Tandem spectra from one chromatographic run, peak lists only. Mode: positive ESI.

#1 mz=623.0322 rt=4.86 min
  623.032[85]
  559.022[4]
  558.016[33]
  541.010[11]
  540.006[100]
  478.988[5]
  477.989[38]
  475.994[25]
  457.985[8]
  455.987[19]
  415.972[15]
  413.977[15]
  393.969[22]
  373.963[4]
  353.953[5]
  351.960[9]
  331.954[13]
  329.957[4]
  289.943[8]
  269.936[5]

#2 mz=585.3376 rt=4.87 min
  585.332[6]
  558.007[5]
  371.220[6]
  349.201[6]
  324.215[4]
  242.141[6]
  217.129[13]
  216.124[100]
  202.107[7]
  159.067[11]
  123.117[5]

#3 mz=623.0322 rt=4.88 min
  623.032[93]
  558.017[32]
  541.008[12]
  540.006[100]
  478.986[4]
  477.989[35]
  475.993[23]
  457.984[7]
  455.987[20]
  415.971[13]
  413.977[13]
  395.965[4]
  393.971[22]
  353.957[4]
  351.959[10]
  331.952[12]
  329.958[4]
  289.944[6]

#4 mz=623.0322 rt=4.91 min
  623.032[88]
  558.018[30]
  541.009[12]
  540.006[100]
  478.988[4]
  477.989[40]
  475.993[22]
  457.984[7]
  455.987[20]
  415.972[14]
  413.977[13]
  393.970[20]
  353.957[5]
  351.959[10]
  331.953[11]
  289.945[6]

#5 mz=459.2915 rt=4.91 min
  459.293[60]
  443.289[5]
  442.290[20]
  441.281[78]
  383.269[4]
  276.113[6]
  275.107[100]
  245.069[7]
  217.105[8]
  199.117[4]
  175.078[5]
  157.099[4]

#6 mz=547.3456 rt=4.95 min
  547.345[100]
  531.344[4]
  530.338[15]
  529.335[68]
  489.342[7]
  471.331[3]
  364.164[8]
  363.163[60]
  305.161[5]

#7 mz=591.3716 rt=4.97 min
  591.371[100]
  575.372[2]
  574.362[11]
  573.361[41]
  533.368[5]
  515.353[3]
  408.192[3]
  407.187[19]
  349.184[2]

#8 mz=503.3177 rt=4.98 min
  503.317[70]
  486.312[20]
  485.307[73]
  445.310[6]
  320.140[16]
  319.136[100]
  261.130[5]

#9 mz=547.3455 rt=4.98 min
  547.346[100]
  545.328[2]
  530.335[9]
  529.336[47]
  512.086[2]
  494.004[6]
  489.336[2]
  465.251[2]
  389.156[2]
  366.192[2]
  365.181[3]
  364.154[3]
  363.163[46]
  356.070[3]
  347.155[2]
  341.065[2]
  335.168[2]
  329.198[2]
  313.153[3]
  305.155[6]
  268.164[2]
  219.134[3]
  211.001[2]
  205.086[2]
  191.097[2]
  175.121[3]
  123.121[2]
  102.099[2]

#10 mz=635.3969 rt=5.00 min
  635.398[100]
  619.391[3]
  618.390[8]
  617.386[24]
  578.398[1]
  577.391[3]
  559.387[1]
  453.224[1]
  452.220[2]
  451.215[11]

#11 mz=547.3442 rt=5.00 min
  547.346[100]
  531.346[4]
  530.339[17]
  529.335[61]
  489.341[5]
  471.329[4]
  364.167[7]
  363.162[44]
  305.158[4]

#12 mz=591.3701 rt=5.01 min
  591.370[100]
  589.369[5]
  575.360[2]
  574.363[10]
  573.355[31]
  534.373[2]
  533.373[2]
  516.355[1]
  515.348[2]
  460.233[1]
  408.188[6]
  407.187[11]
  365.165[1]
  349.171[2]
  331.214[1]
  277.105[1]
  202.104[2]

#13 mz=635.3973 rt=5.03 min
  635.396[100]
  633.379[3]
  633.175[2]
  619.393[3]
  618.380[5]
  617.391[19]
  617.327[2]
  607.341[2]
  578.365[3]
  577.441[3]
  577.395[2]
  491.009[2]
  452.221[2]
  451.221[5]
  393.206[2]
  361.199[2]
  341.218[2]
  291.193[2]
  272.979[2]
  257.071[2]
  249.209[2]
  221.077[2]
  201.127[2]
  197.145[2]
  186.108[2]
  181.101[2]
  133.082[3]
  124.039[2]

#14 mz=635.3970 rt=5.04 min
  635.398[100]
  619.391[2]
  618.390[8]
  617.388[24]
  577.391[4]
  452.216[2]
  451.217[9]

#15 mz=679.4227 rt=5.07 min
  679.427[100]
  677.404[1]
  663.419[1]
  662.420[4]
  661.418[15]
  661.341[1]
  621.421[4]
  495.244[4]

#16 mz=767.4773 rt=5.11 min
  767.474[100]
  750.479[5]
  749.471[5]
  724.416[2]
  689.372[2]
  603.020[2]
  547.245[2]
  526.367[2]
  474.244[2]
  454.187[4]
  454.096[2]
  453.191[9]
  419.216[2]
  385.185[2]
  383.202[2]
  381.168[2]
  365.213[2]
  355.232[2]
  345.188[2]
  242.094[2]
  234.108[2]
  202.113[3]
  201.045[2]
  184.048[2]
  180.065[2]
  155.014[2]
  133.087[3]
  103.038[3]

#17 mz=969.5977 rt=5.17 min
  661.396[17]
  660.384[34]
  659.382[100]
  641.372[6]
  387.191[5]
  386.200[7]
  385.189[46]
  368.183[7]
  367.177[29]
  364.156[7]
  355.187[7]
  349.168[12]

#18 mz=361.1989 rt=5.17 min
  361.197[100]
  341.169[5]
  338.199[3]
  333.204[4]
  329.175[18]
  324.216[3]
  306.173[3]
  278.076[4]
  273.149[3]
  259.058[3]
  250.087[4]
  245.148[7]
  243.099[4]
  223.893[3]
  204.105[3]
  202.107[15]
  197.105[3]
  175.078[3]
  170.087[5]
  168.135[3]
  162.142[3]
  123.116[6]
  120.082[4]
  120.034[3]
  102.095[6]

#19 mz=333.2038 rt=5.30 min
  333.204[100]
  331.219[5]
  320.098[4]
  299.101[3]
  273.141[5]
  255.038[4]
  245.146[6]
  243.115[5]
  239.043[3]
  231.133[3]
  216.125[5]
  208.109[4]
  203.118[4]
  202.107[22]
  176.146[7]
  173.125[3]
  166.161[4]
  158.021[4]
  145.053[10]
  140.147[4]
  124.122[3]
  123.118[6]
  121.089[4]
  115.053[4]
  109.104[4]
  102.091[4]
  99.046[3]
  95.090[4]

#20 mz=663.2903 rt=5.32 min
  368.179[5]
  367.178[24]
  355.188[22]
  351.213[4]
  350.173[7]
  349.166[8]
  338.276[30]
  337.272[100]
  335.219[6]
  334.206[12]
  333.204[25]
  263.237[5]
  161.135[6]
  133.102[4]
  123.116[6]

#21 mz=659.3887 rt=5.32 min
  369.189[4]
  368.184[6]
  367.182[30]
  364.089[5]
  349.171[18]
  348.186[7]
  347.181[27]
  337.273[43]
  335.216[8]
  334.207[20]
  333.204[100]
  263.233[4]
  248.106[5]
  247.093[6]

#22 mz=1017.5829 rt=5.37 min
  692.378[5]
  691.372[16]
  603.284[14]
  585.272[5]
  384.181[13]
  383.174[67]
  367.174[8]
  366.169[22]
  365.165[86]
  355.178[6]
  347.156[18]
  301.095[21]
  299.080[8]
  296.093[5]
  295.086[34]
  287.084[7]
  285.090[4]
  284.089[16]
  283.086[100]
  281.070[6]
  271.086[9]
  265.075[26]
  253.077[5]
  231.054[12]

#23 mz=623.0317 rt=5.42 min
  623.031[100]
  559.023[4]
  558.016[32]
  541.008[11]
  540.006[94]
  478.990[5]
  477.991[37]
  475.995[23]
  457.986[5]
  455.988[19]
  415.974[15]
  413.977[13]
  395.966[4]
  393.969[23]
  373.964[4]
  353.956[5]
  351.959[7]
  331.953[11]
  290.928[4]
  289.942[6]
  287.947[5]

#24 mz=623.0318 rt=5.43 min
  623.032[97]
  558.016[34]
  541.009[14]
  540.006[100]
  478.992[5]
  477.989[38]
  475.993[24]
  457.983[6]
  455.987[21]
  415.973[13]
  413.977[13]
  393.970[22]
  353.955[4]
  351.960[8]
  333.951[4]
  331.953[11]
  289.944[7]

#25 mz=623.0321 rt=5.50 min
  623.032[97]
  558.017[34]
  541.008[12]
  540.006[100]
  478.986[5]
  477.989[34]
  475.993[22]
  457.983[6]
  455.988[20]
  415.971[14]
  413.978[14]
  393.971[22]
  353.955[5]
  351.961[10]
  331.954[9]
  311.947[4]
  289.943[8]
  287.946[4]
  269.936[5]

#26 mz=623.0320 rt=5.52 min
  623.032[100]
  559.022[4]
  558.017[34]
  541.009[10]
  540.006[98]
  477.990[38]
  475.993[23]
  457.983[5]
  455.988[17]
  415.974[14]
  413.978[16]
  395.968[5]
  393.971[19]
  351.959[8]
  331.954[11]
  289.944[8]
  287.947[5]
  269.937[4]

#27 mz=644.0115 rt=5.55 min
  644.012[5]
  335.219[21]
  333.193[15]
  332.190[27]
  331.188[100]

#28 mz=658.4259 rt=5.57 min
  622.398[4]
  615.436[5]
  614.431[9]
  579.423[8]
  578.411[20]
  366.167[8]
  365.162[25]
  353.168[17]
  347.148[14]
  332.194[7]
  331.190[14]
  231.099[20]
  230.096[100]
  186.106[47]
  185.099[26]
  127.035[13]

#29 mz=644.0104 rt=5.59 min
  335.220[23]
  334.206[7]
  333.202[60]
  332.190[26]
  331.187[100]

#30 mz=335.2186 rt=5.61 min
  335.218[100]
  333.197[22]
  332.207[4]
  287.128[4]
  281.118[3]
  277.141[5]
  256.141[5]
  227.141[4]
  216.130[3]
  213.067[3]
  202.109[12]
  188.097[4]
  181.096[4]
  175.153[5]
  173.135[4]
  171.119[4]
  151.116[4]
  145.105[5]
  145.053[4]
  137.036[4]
  134.077[5]
  123.119[6]
  123.039[4]
  102.096[7]

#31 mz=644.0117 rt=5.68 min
  644.006[20]
  602.991[8]
  602.025[19]
  580.943[7]
  568.091[6]
  524.259[10]
  367.037[6]
  365.141[9]
  355.188[6]
  337.277[13]
  336.226[8]
  335.220[27]
  334.208[15]
  333.204[100]
  331.187[27]
  301.231[7]
  297.010[6]
  286.097[7]
  265.112[9]
  256.143[8]
  256.103[7]
  241.191[6]
  237.088[6]
  230.106[8]
  201.961[6]
  198.069[6]
  173.073[8]
  107.054[6]

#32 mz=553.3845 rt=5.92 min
  517.366[4]
  486.267[6]
  394.289[6]
  382.276[28]
  381.274[100]
  353.277[14]
  327.265[13]
  325.215[13]
  324.218[7]
  309.291[15]
  308.275[7]
  307.290[7]
  268.189[11]
  254.174[9]
  224.203[10]
  223.187[8]
  222.188[39]
  212.128[6]
  194.192[5]
  194.118[11]
  182.151[4]
  168.174[30]
  153.112[4]
  132.106[6]

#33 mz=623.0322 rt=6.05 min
  623.032[95]
  558.018[30]
  541.009[11]
  540.005[100]
  477.989[38]
  475.994[21]
  457.987[6]
  455.987[16]
  415.972[13]
  413.978[14]
  393.972[19]
  351.959[9]
  333.949[4]
  331.954[12]
  291.938[4]
  289.943[6]
  269.937[4]

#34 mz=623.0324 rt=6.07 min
  623.032[100]
  559.021[4]
  558.016[31]
  541.008[13]
  540.006[98]
  478.992[5]
  477.990[35]
  475.993[18]
  457.984[7]
  455.988[21]
  415.971[12]
  413.976[14]
  393.970[21]
  353.958[4]
  351.961[8]
  331.955[11]
  290.928[4]
  289.946[6]
  287.946[4]
  269.938[4]

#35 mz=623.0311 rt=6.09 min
  623.032[96]
  559.019[5]
  558.017[30]
  541.011[12]
  540.006[100]
  478.989[4]
  477.990[39]
  475.994[23]
  457.983[7]
  455.986[17]
  415.972[14]
  413.975[15]
  395.964[4]
  393.971[21]
  373.965[5]
  353.956[4]
  351.960[7]
  331.953[9]
  291.941[4]
  289.944[6]
  269.936[5]

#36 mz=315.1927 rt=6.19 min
  313.182[35]
  272.152[29]
  260.057[53]
  254.288[43]
  245.155[36]
  227.056[27]
  219.082[29]
  202.110[100]
  196.073[33]
  184.214[27]
  175.072[35]
  158.993[29]
  155.100[27]
  150.134[27]
  145.050[59]
  135.117[33]
  123.079[26]
  119.093[40]
  111.119[39]
  107.052[28]
  105.071[36]
  102.061[40]

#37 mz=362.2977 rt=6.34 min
  341.325[17]
  340.320[100]
  327.237[5]
  302.194[42]
  284.267[14]
  283.261[75]
  202.104[17]
  184.174[10]
  145.049[8]
  128.108[15]
  123.119[35]
  105.072[4]
  102.094[66]

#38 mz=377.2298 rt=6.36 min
  377.230[100]
  375.248[3]
  366.335[4]
  351.189[4]
  346.203[4]
  345.202[27]
  340.195[3]
  339.193[10]
  333.146[3]
  317.208[7]
  315.188[3]
  314.175[7]
  313.175[29]
  312.189[3]
  293.030[3]
  275.122[3]
  246.085[4]
  223.148[3]
  223.110[3]
  207.114[3]
  202.113[8]
  197.120[3]
  193.105[4]
  171.139[3]
  160.120[4]
  138.142[5]
  124.041[4]
  100.046[3]

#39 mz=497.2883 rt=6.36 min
  497.285[100]
  372.222[17]
  371.217[89]
  354.212[5]
  353.208[12]
  326.215[5]
  325.213[19]
  229.085[4]

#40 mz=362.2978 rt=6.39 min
  341.322[22]
  340.321[100]
  335.131[6]
  324.214[7]
  321.160[4]
  315.191[5]
  303.221[5]
  302.194[59]
  302.146[12]
  301.141[5]
  284.265[17]
  283.262[88]
  280.293[4]
  241.143[5]
  202.111[19]
  175.078[5]
  162.073[4]
  154.020[7]
  150.095[5]
  142.121[4]
  140.145[9]
  125.128[5]
  123.121[37]
  120.083[5]
  109.104[5]
  103.092[5]
  102.092[57]
  95.005[6]

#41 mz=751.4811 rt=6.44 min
  751.482[100]
  693.477[2]
  693.325[2]
  685.392[2]
  635.198[2]
  621.990[2]
  606.226[2]
  583.307[2]
  577.175[2]
  469.339[2]
  468.319[2]
  467.310[5]
  459.225[2]
  457.241[2]
  407.232[2]
  391.184[2]
  363.139[2]
  339.289[2]
  317.220[2]
  309.223[2]
  307.161[2]
  306.218[2]
  305.217[2]
  305.178[1]
  295.164[2]
  210.086[2]
  164.933[2]
  142.949[3]

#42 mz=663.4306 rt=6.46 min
  663.428[100]
  622.023[14]
  605.422[6]
  604.090[4]
  585.281[4]
  545.294[4]
  495.253[7]
  495.213[4]
  491.174[5]
  449.244[4]
  408.328[4]
  375.167[4]
  351.216[6]
  349.214[7]
  340.202[5]
  333.204[4]
  332.982[5]
  317.085[4]
  279.124[4]
  275.127[8]
  263.125[5]
  261.109[6]
  215.140[4]
  189.117[4]
  185.097[4]
  168.104[4]
  110.074[6]
  95.038[5]

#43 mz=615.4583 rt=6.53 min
  558.010[4]
  335.189[7]
  321.235[11]
  320.226[21]
  319.223[100]
  317.200[11]
  291.129[4]
  271.004[6]
  259.128[5]
  247.201[4]
  241.160[4]
  225.112[4]
  211.911[4]
  184.079[4]
  177.075[4]
  171.092[4]
  140.077[5]
  140.060[4]
  127.037[9]

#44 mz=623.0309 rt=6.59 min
  623.032[90]
  558.018[35]
  541.010[11]
  540.006[100]
  478.985[5]
  477.989[42]
  475.993[26]
  457.985[6]
  455.987[20]
  415.974[14]
  413.976[15]
  395.967[4]
  393.971[27]
  373.966[5]
  353.958[5]
  351.960[11]
  333.953[5]
  331.954[13]
  329.958[5]
  311.949[4]
  290.928[4]
  289.943[7]
  287.948[6]
  269.937[5]
  125.993[6]

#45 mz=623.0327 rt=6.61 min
  623.031[85]
  559.020[5]
  558.017[35]
  541.010[12]
  540.006[100]
  478.991[5]
  477.989[40]
  475.993[24]
  457.983[8]
  455.986[22]
  415.974[12]
  413.976[16]
  393.971[25]
  373.964[5]
  353.956[6]
  351.961[11]
  333.948[5]
  331.952[12]
  329.956[6]
  290.929[4]
  289.943[9]
  287.946[5]
  269.937[6]

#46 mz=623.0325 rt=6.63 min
  623.032[96]
  559.020[4]
  558.015[32]
  541.009[10]
  540.005[100]
  478.984[5]
  477.990[40]
  475.993[24]
  457.982[6]
  455.986[23]
  415.973[13]
  413.976[14]
  395.970[5]
  393.971[22]
  373.964[5]
  351.960[9]
  333.949[5]
  331.953[12]
  329.956[5]
  309.951[5]
  291.941[4]
  289.943[8]
  269.939[5]
  245.937[5]

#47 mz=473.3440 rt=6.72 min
  473.344[100]
  352.216[6]
  281.169[6]
  264.265[5]
  245.133[6]
  236.888[5]
  225.120[5]
  215.133[8]
  214.064[6]
  205.084[5]
  202.115[7]
  201.128[7]
  200.955[5]
  197.134[6]
  189.091[5]
  187.153[5]
  187.109[5]
  187.080[12]
  185.095[8]
  184.981[5]
  178.098[5]
  167.106[5]
  149.104[7]
  133.103[5]
  131.090[5]
  121.105[6]
  109.066[10]
  96.045[5]

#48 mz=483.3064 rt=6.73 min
  483.306[100]
  481.554[9]
  480.545[9]
  465.293[17]
  438.301[17]
  437.305[68]
  433.240[9]
  424.249[9]
  423.248[92]
  395.217[14]
  340.318[20]
  327.232[8]
  325.221[10]
  317.176[9]
  309.216[17]
  297.191[8]
  283.271[9]
  283.169[12]
  263.122[13]
  255.170[12]
  230.153[9]
  204.120[8]
  201.099[12]
  199.073[11]
  186.066[10]
  173.061[13]
  166.092[8]
  163.074[62]

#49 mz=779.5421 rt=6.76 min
  485.309[8]
  484.312[25]
  483.308[100]
  483.258[5]
  481.315[5]
  465.298[6]
  438.314[6]
  437.300[6]
  342.217[5]
  341.203[6]
  327.228[5]
  325.214[11]
  319.223[34]
  316.201[4]
  315.205[5]
  309.215[7]
  296.337[5]
  225.107[4]
  201.091[5]
  185.074[8]
  184.074[88]
  163.074[10]
  124.991[5]
  123.122[5]

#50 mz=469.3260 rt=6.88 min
  469.324[21]
  467.311[100]
  467.253[6]

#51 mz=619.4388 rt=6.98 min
  619.438[100]
  558.016[30]
  541.009[7]
  540.006[97]
  477.988[35]
  475.994[21]
  457.986[6]
  455.986[19]
  415.972[17]
  413.976[12]
  393.971[19]
  373.967[4]
  353.952[4]
  351.959[7]
  331.954[10]

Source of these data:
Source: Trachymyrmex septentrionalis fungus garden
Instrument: maXis
Run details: method: C18 reversed phase, ESI positive, maXis Q-TOF; material: fungus garden; extract: dichloromethane:methanol 2:1
Project: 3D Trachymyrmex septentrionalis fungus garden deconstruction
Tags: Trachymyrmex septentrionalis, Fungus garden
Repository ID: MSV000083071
